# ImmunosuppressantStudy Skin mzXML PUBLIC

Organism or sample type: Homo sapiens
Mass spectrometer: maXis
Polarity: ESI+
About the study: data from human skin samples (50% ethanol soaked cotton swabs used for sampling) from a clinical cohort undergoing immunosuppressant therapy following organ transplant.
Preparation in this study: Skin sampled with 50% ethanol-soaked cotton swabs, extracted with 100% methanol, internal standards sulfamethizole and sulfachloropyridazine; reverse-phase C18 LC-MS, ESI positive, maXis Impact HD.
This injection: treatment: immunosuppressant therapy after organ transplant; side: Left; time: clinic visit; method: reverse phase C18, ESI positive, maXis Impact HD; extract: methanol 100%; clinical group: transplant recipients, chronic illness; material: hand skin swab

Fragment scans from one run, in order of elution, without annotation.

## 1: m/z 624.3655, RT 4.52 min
119.053 [10], 133.085 [10], 149.046 [11], 167.055 [36], 169.034 [11], 195.050 [8], 207.105 [9], 477.987 [7], 540.007 [10], 622.027 [100]

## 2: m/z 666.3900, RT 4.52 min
89.061 [16], 119.052 [19], 133.086 [39], 147.047 [22], 149.045 [22], 167.056 [100], 169.035 [21], 195.051 [22], 207.104 [27], 251.131 [16]

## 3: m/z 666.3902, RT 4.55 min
119.052 [27], 133.086 [31], 147.047 [19], 149.044 [26], 163.079 [18], 167.055 [100], 169.036 [27], 195.050 [19], 207.103 [31], 251.131 [20]

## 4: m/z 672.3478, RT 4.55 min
119.053 [9], 147.115 [8], 149.044 [24], 167.054 [100], 168.057 [10], 169.035 [18], 177.040 [15], 193.070 [10], 195.049 [37], 672.349 [89]

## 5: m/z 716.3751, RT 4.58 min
133.086 [9], 149.044 [15], 167.056 [52], 168.057 [9], 169.034 [17], 175.062 [7], 177.039 [12], 193.070 [9], 195.052 [27], 716.373 [100]

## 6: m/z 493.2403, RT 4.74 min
183.100 [10], 197.114 [8], 207.107 [9], 241.126 [9], 249.108 [15], 289.179 [8], 491.214 [7], 491.265 [7], 491.298 [9], 493.242 [100]

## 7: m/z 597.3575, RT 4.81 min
203.125 [15], 245.137 [17], 277.180 [24], 353.229 [18], 369.189 [17], 409.220 [23], 409.262 [27], 410.258 [21], 595.350 [29], 597.361 [100]

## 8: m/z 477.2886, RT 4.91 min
111.081 [4], 227.128 [4], 377.226 [4], 475.288 [100], 477.293 [10]

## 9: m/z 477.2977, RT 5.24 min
89.062 [81], 133.084 [49], 147.049 [73], 150.050 [35], 163.079 [81], 167.058 [35], 197.084 [34], 225.044 [100], 240.072 [32], 261.229 [34]

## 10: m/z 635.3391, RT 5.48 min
227.129 [12], 249.110 [27], 250.114 [8], 409.218 [12], 445.247 [10], 447.238 [18], 448.238 [11], 475.226 [10], 633.359 [11], 635.340 [100]

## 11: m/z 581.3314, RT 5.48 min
173.094 [17], 189.115 [17], 195.100 [13], 371.239 [13], 393.227 [16], 394.240 [16], 409.218 [12], 421.221 [19], 579.344 [24], 581.329 [100]

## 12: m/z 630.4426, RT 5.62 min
119.056 [7], 121.103 [6], 189.113 [9], 199.169 [100], 200.173 [13], 227.127 [10], 253.140 [8], 397.228 [6], 423.238 [5], 425.254 [8]

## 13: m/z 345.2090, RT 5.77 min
152.060 [14], 153.070 [31], 168.060 [13], 171.081 [13], 228.094 [19], 229.100 [12], 233.035 [54], 251.045 [32], 327.076 [100], 328.079 [20]

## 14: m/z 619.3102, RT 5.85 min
227.132 [7], 331.951 [6], 393.971 [5], 413.976 [5], 475.992 [5], 477.989 [7], 499.359 [9], 540.006 [21], 558.014 [6], 619.310 [100]

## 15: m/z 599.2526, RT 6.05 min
151.111 [3], 227.128 [4], 517.370 [100], 518.375 [30], 519.375 [8], 520.371 [3], 597.319 [3], 599.254 [26]

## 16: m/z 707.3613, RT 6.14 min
227.126 [5], 263.166 [3], 383.182 [3], 401.217 [3], 587.409 [3], 605.425 [8], 607.428 [8], 608.429 [3], 705.410 [7], 707.362 [100]

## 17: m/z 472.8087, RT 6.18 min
109.103 [7], 133.087 [4], 181.083 [3], 196.086 [3], 227.200 [100], 228.203 [11], 229.204 [4]

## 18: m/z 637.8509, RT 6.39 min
89.061 [55], 119.052 [69], 133.086 [100], 147.048 [57], 163.079 [38], 177.111 [59], 207.105 [50], 223.063 [33], 225.042 [39], 251.131 [28]

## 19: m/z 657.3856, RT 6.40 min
89.061 [74], 119.053 [43], 133.086 [100], 147.047 [62], 163.079 [35], 177.110 [62], 207.107 [46], 223.065 [43], 225.042 [35], 251.130 [39]

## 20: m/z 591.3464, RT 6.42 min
89.061 [56], 119.053 [74], 133.086 [100], 147.047 [54], 163.079 [53], 177.111 [47], 189.093 [32], 207.104 [57], 223.063 [44], 225.042 [44]

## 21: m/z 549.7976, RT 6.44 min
89.059 [66], 119.053 [95], 133.086 [100], 145.068 [56], 147.047 [88], 163.079 [47], 207.104 [92], 223.063 [51], 225.042 [68], 251.128 [35]

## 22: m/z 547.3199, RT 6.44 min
89.060 [34], 119.053 [57], 133.085 [100], 147.048 [55], 163.078 [63], 177.112 [28], 207.104 [50], 223.064 [42], 225.043 [54], 251.131 [31]

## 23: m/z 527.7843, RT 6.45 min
89.060 [69], 119.052 [90], 133.085 [60], 145.067 [38], 147.047 [100], 189.094 [33], 207.105 [62], 223.064 [32], 225.042 [76], 525.234 [41]

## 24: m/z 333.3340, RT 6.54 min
86.102 [3], 91.055 [81], 92.058 [15], 104.071 [4], 119.087 [14], 212.238 [6], 240.268 [100], 241.273 [24], 242.273 [5], 333.332 [19]

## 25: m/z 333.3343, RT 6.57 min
91.055 [64], 92.058 [7], 119.085 [4], 240.217 [4], 240.269 [100], 241.269 [22], 333.334 [14]

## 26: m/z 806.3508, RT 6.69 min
147.047 [5], 163.080 [4], 207.106 [5], 227.132 [5], 263.122 [3], 266.998 [4], 803.441 [3], 803.491 [3], 804.481 [5], 806.351 [100]

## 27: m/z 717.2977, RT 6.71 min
89.061 [2], 119.052 [2], 133.087 [2], 147.048 [2], 163.080 [1], 208.104 [1], 227.127 [2], 283.259 [2], 339.285 [1], 717.297 [100]

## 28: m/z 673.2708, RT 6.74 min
135.122 [6], 227.122 [10], 241.158 [9], 363.231 [6], 435.313 [6], 589.422 [8], 590.433 [10], 591.429 [9], 671.370 [9], 673.272 [100]

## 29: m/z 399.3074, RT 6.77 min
104.008 [3], 109.105 [3], 135.123 [3], 145.103 [3], 257.226 [3], 296.291 [6], 309.279 [5], 327.079 [13], 383.132 [4], 399.307 [100]

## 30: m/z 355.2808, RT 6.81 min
83.049 [9], 135.059 [8], 147.116 [8], 173.133 [9], 183.152 [10], 247.202 [8], 320.325 [8], 340.354 [17], 353.303 [8], 355.282 [100]

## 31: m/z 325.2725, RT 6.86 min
184.205 [4], 186.221 [100], 187.225 [6], 188.230 [3]

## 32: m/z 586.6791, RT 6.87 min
89.060 [33], 133.085 [100], 145.069 [27], 147.053 [15], 177.112 [43], 189.113 [14], 221.137 [18], 239.147 [14], 283.175 [23], 299.062 [19]

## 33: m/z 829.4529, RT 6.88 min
89.060 [33], 119.053 [24], 133.086 [100], 147.048 [30], 163.078 [21], 177.112 [65], 207.105 [35], 221.138 [23], 251.130 [29], 299.062 [20]

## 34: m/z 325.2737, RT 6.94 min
105.069 [3], 184.205 [9], 185.211 [3], 186.222 [100], 187.226 [10]

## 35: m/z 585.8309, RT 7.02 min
89.059 [49], 119.052 [89], 133.085 [100], 147.047 [87], 163.077 [48], 167.055 [41], 177.112 [41], 207.105 [80], 299.061 [97], 300.061 [36]

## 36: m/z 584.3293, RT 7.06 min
89.060 [66], 119.052 [100], 133.086 [90], 145.067 [26], 147.047 [65], 163.078 [60], 195.049 [30], 207.103 [62], 251.131 [27], 299.062 [91]

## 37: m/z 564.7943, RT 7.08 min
89.060 [70], 119.053 [93], 133.086 [100], 147.047 [82], 163.078 [41], 167.056 [36], 177.112 [33], 207.104 [40], 281.050 [31], 299.061 [91]

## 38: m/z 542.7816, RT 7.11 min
89.060 [100], 119.052 [84], 133.086 [74], 147.046 [60], 167.058 [83], 177.114 [51], 187.117 [46], 207.101 [82], 281.050 [58], 299.061 [97]

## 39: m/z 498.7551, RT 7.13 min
89.061 [35], 119.054 [100], 133.086 [38], 147.048 [69], 148.050 [42], 167.054 [40], 225.045 [57], 281.043 [34], 299.064 [34], 496.358 [47]

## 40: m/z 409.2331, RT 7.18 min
153.069 [7], 232.076 [11], 233.037 [6], 242.152 [6], 250.089 [6], 252.051 [6], 260.166 [12], 327.077 [100], 328.084 [28], 369.124 [8]

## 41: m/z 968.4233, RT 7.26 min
133.085 [5], 147.047 [3], 163.079 [4], 177.112 [3], 189.093 [4], 207.105 [4], 251.130 [3], 965.463 [3], 966.464 [2], 968.423 [100]

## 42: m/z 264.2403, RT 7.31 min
83.061 [4], 93.033 [4], 93.076 [6], 121.029 [100], 122.033 [20], 125.079 [6], 135.124 [6], 139.039 [39], 140.037 [5], 157.086 [5]

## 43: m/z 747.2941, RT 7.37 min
89.063 [1], 119.051 [2], 133.086 [1], 147.051 [2], 207.108 [2], 227.127 [2], 251.136 [1], 447.231 [2], 745.463 [3], 747.294 [100]

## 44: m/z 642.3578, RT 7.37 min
89.061 [36], 119.053 [27], 133.086 [100], 177.113 [56], 178.116 [20], 188.104 [22], 221.140 [26], 239.093 [23], 283.174 [37], 355.073 [20]

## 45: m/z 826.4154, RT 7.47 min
89.060 [4], 119.052 [3], 133.086 [8], 147.049 [3], 177.112 [5], 207.105 [3], 824.413 [100], 824.914 [86], 826.413 [23]

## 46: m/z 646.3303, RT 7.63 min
89.060 [56], 119.053 [90], 133.086 [100], 147.047 [76], 163.078 [60], 167.056 [50], 177.112 [40], 207.104 [66], 251.129 [30], 355.069 [41]

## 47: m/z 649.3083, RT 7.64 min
89.060 [7], 119.052 [9], 133.087 [10], 147.048 [7], 167.057 [6], 177.113 [6], 239.095 [6], 251.132 [6], 647.416 [8], 649.308 [100]

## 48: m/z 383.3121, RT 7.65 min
102.055 [9], 187.013 [9], 192.983 [12], 202.032 [9], 212.245 [9], 283.259 [9], 296.019 [10], 350.378 [9], 381.332 [12], 383.311 [100]

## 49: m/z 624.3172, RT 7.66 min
119.053 [31], 133.085 [35], 145.069 [18], 147.046 [21], 167.056 [20], 171.136 [17], 207.103 [14], 355.068 [11], 540.002 [14], 622.029 [100]

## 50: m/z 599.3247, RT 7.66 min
89.060 [45], 119.052 [100], 133.086 [73], 145.068 [29], 147.048 [71], 163.078 [50], 167.055 [43], 195.050 [28], 207.104 [58], 355.071 [50]

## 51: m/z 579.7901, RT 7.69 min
89.061 [80], 119.053 [100], 133.086 [88], 147.047 [50], 163.080 [77], 177.112 [44], 199.168 [70], 207.105 [49], 299.063 [63], 545.335 [52]

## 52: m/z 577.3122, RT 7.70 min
119.052 [81], 133.084 [66], 163.078 [98], 164.078 [59], 167.054 [48], 199.168 [100], 207.104 [81], 239.096 [48], 355.068 [88], 575.389 [75]

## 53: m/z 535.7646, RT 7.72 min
89.060 [37], 119.053 [100], 120.053 [27], 133.087 [46], 147.045 [45], 149.047 [27], 163.079 [40], 167.055 [84], 195.052 [36], 207.103 [44]

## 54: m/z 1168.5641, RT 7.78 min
89.060 [36], 133.086 [100], 147.047 [48], 163.078 [48], 177.113 [51], 189.094 [35], 207.104 [68], 251.131 [49], 689.417 [28], 1168.564 [51]

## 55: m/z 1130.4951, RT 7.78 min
119.053 [5], 133.087 [11], 159.101 [5], 163.078 [6], 177.112 [8], 207.104 [8], 251.129 [6], 1126.534 [7], 1127.535 [7], 1130.494 [100]

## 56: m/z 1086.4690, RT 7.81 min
119.053 [8], 133.086 [11], 147.047 [5], 163.080 [5], 177.113 [5], 207.105 [5], 251.130 [5], 1082.516 [6], 1083.511 [7], 1086.468 [100]

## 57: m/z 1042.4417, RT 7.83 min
89.061 [6], 119.052 [7], 133.087 [9], 163.079 [7], 177.112 [6], 207.103 [8], 251.131 [10], 1038.505 [6], 1039.491 [6], 1042.442 [100]

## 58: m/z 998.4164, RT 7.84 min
119.053 [3], 133.086 [8], 147.048 [4], 163.079 [3], 207.104 [6], 251.128 [4], 513.308 [3], 994.459 [3], 995.460 [3], 998.417 [100]

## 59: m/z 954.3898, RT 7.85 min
89.060 [2], 119.053 [2], 133.086 [4], 147.048 [3], 163.078 [3], 207.104 [6], 251.131 [2], 469.279 [2], 951.442 [2], 954.391 [100]

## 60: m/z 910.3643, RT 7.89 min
89.061 [3], 119.053 [4], 133.086 [6], 147.048 [4], 163.079 [4], 167.059 [2], 207.106 [4], 209.113 [3], 251.132 [2], 910.364 [100]
